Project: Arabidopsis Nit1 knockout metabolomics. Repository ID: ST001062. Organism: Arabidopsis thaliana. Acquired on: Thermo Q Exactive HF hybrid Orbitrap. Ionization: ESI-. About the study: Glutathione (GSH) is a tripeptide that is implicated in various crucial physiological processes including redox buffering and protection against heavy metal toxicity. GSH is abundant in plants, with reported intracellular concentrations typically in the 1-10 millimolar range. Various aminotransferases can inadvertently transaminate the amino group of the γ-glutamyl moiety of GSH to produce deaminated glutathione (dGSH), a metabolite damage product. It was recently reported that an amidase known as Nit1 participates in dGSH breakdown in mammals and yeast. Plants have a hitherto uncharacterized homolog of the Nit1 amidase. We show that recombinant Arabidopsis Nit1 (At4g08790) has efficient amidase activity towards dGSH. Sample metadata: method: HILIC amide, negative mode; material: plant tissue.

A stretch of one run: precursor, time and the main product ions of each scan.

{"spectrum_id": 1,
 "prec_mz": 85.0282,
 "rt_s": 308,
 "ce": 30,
 "peakList": [[52.589, 421], [55.018, 1000], [57.033, 867], [60.634, 366], [61.282, 395], [85.028, 762]]}

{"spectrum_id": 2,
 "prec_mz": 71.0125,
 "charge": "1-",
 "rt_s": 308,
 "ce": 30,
 "peakList": [[53.002, 109], [68.997, 34], [71.013, 1000]]}

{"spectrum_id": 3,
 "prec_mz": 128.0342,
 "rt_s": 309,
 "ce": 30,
 "peakList": [[82.028, 31], [128.034, 1000]]}

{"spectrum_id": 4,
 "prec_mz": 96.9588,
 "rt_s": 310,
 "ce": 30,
 "peakList": [[79.956, 52], [96.959, 1000]]}

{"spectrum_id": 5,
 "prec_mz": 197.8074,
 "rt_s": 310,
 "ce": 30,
 "peakList": [[160.841, 300], [162.838, 858], [197.807, 1000]]}

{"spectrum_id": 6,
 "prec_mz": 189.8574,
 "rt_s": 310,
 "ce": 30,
 "peakList": [[61.987, 155], [143.864, 1000], [161.875, 490], [189.857, 167]]}

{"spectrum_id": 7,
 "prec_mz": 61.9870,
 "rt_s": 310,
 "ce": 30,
 "peakList": [[61.987, 1000]]}

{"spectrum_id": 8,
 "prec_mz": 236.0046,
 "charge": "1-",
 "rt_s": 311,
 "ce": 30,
 "peakList": [[61.987, 1000], [142.998, 108]]}

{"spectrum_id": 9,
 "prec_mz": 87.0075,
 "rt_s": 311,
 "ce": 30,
 "peakList": [[63.444, 39], [64.047, 39], [69.363, 33], [77.942, 39], [81.550, 44], [87.008, 1000]]}

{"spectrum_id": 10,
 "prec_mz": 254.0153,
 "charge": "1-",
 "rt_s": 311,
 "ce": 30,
 "peakList": [[61.987, 1000]]}

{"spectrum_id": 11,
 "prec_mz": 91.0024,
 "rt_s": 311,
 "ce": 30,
 "peakList": [[74.611, 805], [77.438, 781], [88.657, 1000]]}

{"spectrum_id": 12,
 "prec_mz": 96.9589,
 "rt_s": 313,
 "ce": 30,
 "peakList": [[79.956, 58], [96.959, 1000]]}

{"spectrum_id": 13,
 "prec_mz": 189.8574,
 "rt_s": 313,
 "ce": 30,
 "peakList": [[61.987, 158], [143.864, 1000], [161.875, 468], [189.857, 145]]}

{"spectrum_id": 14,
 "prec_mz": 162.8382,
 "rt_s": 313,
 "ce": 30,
 "peakList": [[59.013, 22], [91.054, 6], [162.838, 1000]]}

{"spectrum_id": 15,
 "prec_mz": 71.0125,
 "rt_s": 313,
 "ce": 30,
 "peakList": [[53.002, 97], [68.997, 38], [71.013, 1000]]}

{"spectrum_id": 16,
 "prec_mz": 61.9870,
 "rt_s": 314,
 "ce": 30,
 "peakList": [[61.987, 1000]]}

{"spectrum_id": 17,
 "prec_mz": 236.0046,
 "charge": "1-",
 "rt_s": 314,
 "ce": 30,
 "peakList": [[61.987, 1000], [142.998, 93]]}

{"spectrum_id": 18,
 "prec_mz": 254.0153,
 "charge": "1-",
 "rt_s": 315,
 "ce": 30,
 "peakList": [[61.987, 1000]]}

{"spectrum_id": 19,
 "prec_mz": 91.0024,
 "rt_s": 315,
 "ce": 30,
 "peakList": [[54.333, 1000], [56.731, 935]]}

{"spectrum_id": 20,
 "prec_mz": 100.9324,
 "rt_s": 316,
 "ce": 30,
 "peakList": [[73.028, 102], [100.932, 1000]]}

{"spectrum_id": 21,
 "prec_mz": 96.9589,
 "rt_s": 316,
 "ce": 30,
 "peakList": [[79.956, 60], [96.959, 1000]]}

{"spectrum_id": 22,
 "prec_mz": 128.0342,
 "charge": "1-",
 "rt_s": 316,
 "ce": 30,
 "peakList": [[82.029, 19], [128.034, 1000]]}

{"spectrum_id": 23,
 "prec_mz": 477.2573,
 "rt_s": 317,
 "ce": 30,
 "peakList": [[95.951, 348], [96.959, 1000]]}

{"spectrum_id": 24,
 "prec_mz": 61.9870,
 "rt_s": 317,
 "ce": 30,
 "peakList": [[61.987, 1000]]}

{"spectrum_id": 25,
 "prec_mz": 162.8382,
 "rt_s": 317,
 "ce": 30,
 "peakList": [[59.012, 20], [162.838, 1000]]}

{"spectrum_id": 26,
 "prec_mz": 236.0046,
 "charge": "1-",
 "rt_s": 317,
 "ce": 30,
 "peakList": [[61.987, 1000], [142.998, 104]]}

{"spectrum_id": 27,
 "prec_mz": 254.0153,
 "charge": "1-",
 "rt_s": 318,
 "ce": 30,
 "peakList": [[61.987, 1000]]}

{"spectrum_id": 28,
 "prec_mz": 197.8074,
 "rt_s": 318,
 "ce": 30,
 "peakList": [[61.987, 35], [160.841, 328], [162.838, 1000], [197.808, 906]]}

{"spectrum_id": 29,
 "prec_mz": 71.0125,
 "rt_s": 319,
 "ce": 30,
 "peakList": [[53.002, 126], [68.997, 28], [71.013, 1000]]}

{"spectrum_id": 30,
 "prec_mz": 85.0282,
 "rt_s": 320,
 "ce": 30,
 "peakList": [[55.018, 1000], [57.033, 644], [79.614, 461]]}

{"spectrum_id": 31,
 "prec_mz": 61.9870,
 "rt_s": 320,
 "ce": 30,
 "peakList": [[61.987, 1000]]}

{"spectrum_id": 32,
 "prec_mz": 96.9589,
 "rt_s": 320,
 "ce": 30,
 "peakList": [[78.958, 7], [79.956, 53], [96.959, 1000]]}

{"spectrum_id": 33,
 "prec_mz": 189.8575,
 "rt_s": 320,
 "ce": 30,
 "peakList": [[61.987, 148], [143.864, 1000], [161.875, 515], [189.857, 160]]}

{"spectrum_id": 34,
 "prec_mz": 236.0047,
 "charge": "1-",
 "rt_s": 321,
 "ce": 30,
 "peakList": [[61.987, 1000], [142.998, 106]]}

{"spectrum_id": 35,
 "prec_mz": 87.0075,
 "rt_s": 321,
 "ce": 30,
 "peakList": [[61.417, 107], [87.007, 1000]]}

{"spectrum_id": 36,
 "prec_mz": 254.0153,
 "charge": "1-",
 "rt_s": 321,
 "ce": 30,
 "peakList": [[61.987, 1000]]}

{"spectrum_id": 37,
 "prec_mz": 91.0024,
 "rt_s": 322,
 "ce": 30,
 "peakList": [[50.208, 1000], [57.505, 790]]}

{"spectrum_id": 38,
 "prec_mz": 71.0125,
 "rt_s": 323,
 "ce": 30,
 "peakList": [[53.002, 90], [68.997, 34], [71.013, 1000]]}

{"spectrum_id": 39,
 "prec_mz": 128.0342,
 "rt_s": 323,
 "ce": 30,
 "peakList": [[82.029, 12], [128.034, 1000]]}

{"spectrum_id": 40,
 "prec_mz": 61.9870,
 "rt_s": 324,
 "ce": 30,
 "peakList": [[61.987, 1000]]}

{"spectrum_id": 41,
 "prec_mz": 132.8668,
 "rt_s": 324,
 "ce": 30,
 "peakList": [[71.013, 605], [72.992, 131], [89.023, 70], [115.003, 1000], [132.867, 942]]}

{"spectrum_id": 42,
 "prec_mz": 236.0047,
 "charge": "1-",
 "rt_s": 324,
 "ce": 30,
 "peakList": [[61.987, 1000], [142.998, 91], [212.728, 32]]}

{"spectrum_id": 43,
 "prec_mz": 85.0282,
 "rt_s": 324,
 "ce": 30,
 "peakList": [[55.018, 1000], [57.033, 424], [59.824, 336], [59.933, 399], [64.594, 384], [69.367, 441]]}

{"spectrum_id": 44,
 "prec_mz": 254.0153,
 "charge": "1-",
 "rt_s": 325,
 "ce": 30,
 "peakList": [[61.987, 1000]]}

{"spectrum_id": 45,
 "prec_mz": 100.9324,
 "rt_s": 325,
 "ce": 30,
 "peakList": [[73.028, 109], [100.932, 1000]]}

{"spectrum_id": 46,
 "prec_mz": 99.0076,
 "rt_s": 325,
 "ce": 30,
 "peakList": [[71.013, 1000], [99.007, 116]]}

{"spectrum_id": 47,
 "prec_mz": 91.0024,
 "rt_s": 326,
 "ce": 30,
 "peakList": [[53.558, 1000], [77.261, 968]]}

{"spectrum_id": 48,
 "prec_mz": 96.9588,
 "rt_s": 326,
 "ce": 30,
 "peakList": [[78.958, 6], [79.956, 56], [96.959, 1000]]}

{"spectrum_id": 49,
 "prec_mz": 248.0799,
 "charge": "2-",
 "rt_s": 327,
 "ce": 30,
 "peakList": [[62.019, 8], [176.993, 8], [184.001, 243], [184.504, 50], [191.009, 8], [200.500, 15], [248.080, 1000]]}

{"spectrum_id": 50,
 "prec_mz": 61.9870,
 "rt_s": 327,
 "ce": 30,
 "peakList": [[61.987, 1000]]}

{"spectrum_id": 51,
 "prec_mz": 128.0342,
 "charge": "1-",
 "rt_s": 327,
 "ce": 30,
 "peakList": [[82.029, 17], [128.034, 1000]]}

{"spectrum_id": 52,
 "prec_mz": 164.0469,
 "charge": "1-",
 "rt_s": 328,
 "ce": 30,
 "peakList": [[121.028, 198], [149.023, 1000], [164.047, 57]]}

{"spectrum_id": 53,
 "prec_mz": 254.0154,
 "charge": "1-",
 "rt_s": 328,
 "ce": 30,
 "peakList": [[61.987, 1000]]}

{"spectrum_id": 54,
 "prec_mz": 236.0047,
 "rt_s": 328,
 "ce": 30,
 "peakList": [[61.987, 1000], [142.998, 99]]}

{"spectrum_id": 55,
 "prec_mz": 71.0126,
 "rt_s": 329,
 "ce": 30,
 "peakList": [[53.002, 107], [53.951, 15], [62.011, 15], [65.745, 19], [66.729, 15], [68.997, 24], [71.013, 1000]]}

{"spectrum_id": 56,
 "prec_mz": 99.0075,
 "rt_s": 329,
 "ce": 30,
 "peakList": [[71.013, 1000], [99.008, 110]]}

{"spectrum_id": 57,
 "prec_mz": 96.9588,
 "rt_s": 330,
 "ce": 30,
 "peakList": [[78.958, 5], [79.956, 53], [96.959, 1000]]}

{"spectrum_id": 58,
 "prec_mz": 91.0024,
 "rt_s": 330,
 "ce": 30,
 "peakList": [[51.781, 955], [57.968, 889], [70.102, 1000], [71.911, 900], [88.643, 993]]}

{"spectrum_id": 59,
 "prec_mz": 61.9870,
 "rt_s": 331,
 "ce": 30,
 "peakList": [[61.987, 1000]]}

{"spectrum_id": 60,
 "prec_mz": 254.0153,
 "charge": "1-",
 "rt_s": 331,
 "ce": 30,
 "peakList": [[61.987, 1000]]}

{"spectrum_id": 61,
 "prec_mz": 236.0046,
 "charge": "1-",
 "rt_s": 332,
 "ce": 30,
 "peakList": [[61.987, 1000], [142.998, 102]]}

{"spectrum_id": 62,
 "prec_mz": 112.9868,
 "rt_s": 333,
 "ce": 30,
 "peakList": [[59.642, 367], [68.995, 1000], [85.028, 448], [98.548, 443]]}

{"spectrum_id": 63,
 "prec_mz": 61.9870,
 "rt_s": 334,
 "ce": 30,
 "peakList": [[61.987, 1000]]}

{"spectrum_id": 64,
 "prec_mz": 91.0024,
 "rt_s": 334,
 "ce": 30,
 "peakList": [[78.871, 1000]]}

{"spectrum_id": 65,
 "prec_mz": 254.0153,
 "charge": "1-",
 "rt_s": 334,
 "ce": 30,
 "peakList": [[61.987, 1000]]}

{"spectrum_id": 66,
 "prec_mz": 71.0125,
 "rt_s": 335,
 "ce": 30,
 "peakList": [[53.002, 112], [54.902, 13], [68.997, 19], [71.013, 1000]]}

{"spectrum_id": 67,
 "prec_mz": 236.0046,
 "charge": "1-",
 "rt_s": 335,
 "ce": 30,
 "peakList": [[61.987, 1000], [142.998, 109]]}

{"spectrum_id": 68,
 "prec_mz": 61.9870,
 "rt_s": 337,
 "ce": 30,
 "peakList": [[61.987, 1000]]}

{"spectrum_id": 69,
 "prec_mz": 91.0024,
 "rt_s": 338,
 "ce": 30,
 "peakList": [[65.423, 848], [75.924, 1000]]}

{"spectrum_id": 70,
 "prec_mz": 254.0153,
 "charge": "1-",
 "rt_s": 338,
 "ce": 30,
 "peakList": [[61.987, 1000]]}

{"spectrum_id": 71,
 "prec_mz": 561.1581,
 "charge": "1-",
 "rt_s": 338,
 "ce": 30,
 "peakList": [[61.987, 1000]]}

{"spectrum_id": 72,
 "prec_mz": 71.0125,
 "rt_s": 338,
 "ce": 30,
 "peakList": [[53.002, 89], [68.997, 21], [71.013, 1000]]}

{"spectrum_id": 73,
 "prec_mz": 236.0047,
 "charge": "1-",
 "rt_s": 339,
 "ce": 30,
 "peakList": [[61.987, 1000], [142.998, 96]]}

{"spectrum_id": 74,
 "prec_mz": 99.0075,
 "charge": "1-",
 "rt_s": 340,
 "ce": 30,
 "peakList": [[71.013, 1000], [99.008, 124]]}

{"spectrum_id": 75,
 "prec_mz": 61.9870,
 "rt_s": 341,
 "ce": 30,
 "peakList": [[61.987, 1000]]}

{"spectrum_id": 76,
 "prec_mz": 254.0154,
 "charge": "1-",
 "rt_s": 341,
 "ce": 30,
 "peakList": [[61.987, 1000]]}

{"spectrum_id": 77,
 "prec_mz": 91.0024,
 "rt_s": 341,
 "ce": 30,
 "peakList": [[56.980, 811], [81.808, 819], [86.027, 1000]]}

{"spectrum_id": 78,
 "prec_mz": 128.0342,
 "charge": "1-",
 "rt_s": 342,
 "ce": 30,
 "peakList": [[82.028, 10], [128.034, 1000]]}

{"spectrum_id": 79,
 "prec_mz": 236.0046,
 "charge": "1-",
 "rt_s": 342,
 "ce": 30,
 "peakList": [[61.987, 1000], [142.998, 103]]}

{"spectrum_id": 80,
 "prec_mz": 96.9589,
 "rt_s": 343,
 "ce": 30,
 "peakList": [[78.958, 11], [79.956, 56], [96.959, 1000]]}

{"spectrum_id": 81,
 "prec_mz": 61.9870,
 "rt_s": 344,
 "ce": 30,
 "peakList": [[61.987, 1000]]}

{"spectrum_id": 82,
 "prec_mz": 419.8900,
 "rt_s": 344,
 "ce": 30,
 "peakList": [[74.990, 331], [79.956, 110], [95.951, 371], [96.959, 1000], [178.036, 59], [259.013, 56]]}

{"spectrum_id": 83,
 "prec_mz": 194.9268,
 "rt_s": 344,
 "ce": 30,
 "peakList": [[74.990, 68], [96.959, 1000]]}

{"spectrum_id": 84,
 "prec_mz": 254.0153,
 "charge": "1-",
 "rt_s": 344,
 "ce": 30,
 "peakList": [[61.987, 1000]]}

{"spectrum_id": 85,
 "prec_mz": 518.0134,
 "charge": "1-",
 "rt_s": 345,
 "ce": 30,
 "peakList": [[59.013, 83], [61.987, 209], [74.990, 279], [79.956, 73], [95.951, 394], [96.959, 971], [101.023, 40], [241.001, 115], [283.816, 41], [420.046, 1000]]}

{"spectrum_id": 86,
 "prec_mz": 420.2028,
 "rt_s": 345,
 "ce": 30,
 "peakList": [[74.990, 313], [79.956, 108], [95.951, 352], [96.959, 1000], [178.036, 62], [259.013, 65]]}

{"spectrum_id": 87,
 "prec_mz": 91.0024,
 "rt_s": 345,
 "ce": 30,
 "peakList": [[53.075, 795], [55.045, 803], [55.922, 1000], [63.083, 737], [66.059, 766], [69.000, 881], [71.979, 822], [72.070, 780], [85.894, 912], [89.039, 892]]}

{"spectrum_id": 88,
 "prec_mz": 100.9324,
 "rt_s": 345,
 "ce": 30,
 "peakList": [[59.012, 39], [72.010, 29], [73.028, 38], [100.932, 1000]]}

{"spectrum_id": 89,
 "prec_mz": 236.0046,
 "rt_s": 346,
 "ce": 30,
 "peakList": [[61.987, 1000], [142.998, 93]]}

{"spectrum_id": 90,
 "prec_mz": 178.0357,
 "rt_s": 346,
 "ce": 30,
 "peakList": [[130.032, 32], [134.060, 35], [178.036, 1000]]}

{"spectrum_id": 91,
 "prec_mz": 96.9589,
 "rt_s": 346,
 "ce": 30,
 "peakList": [[79.956, 57], [96.959, 1000]]}
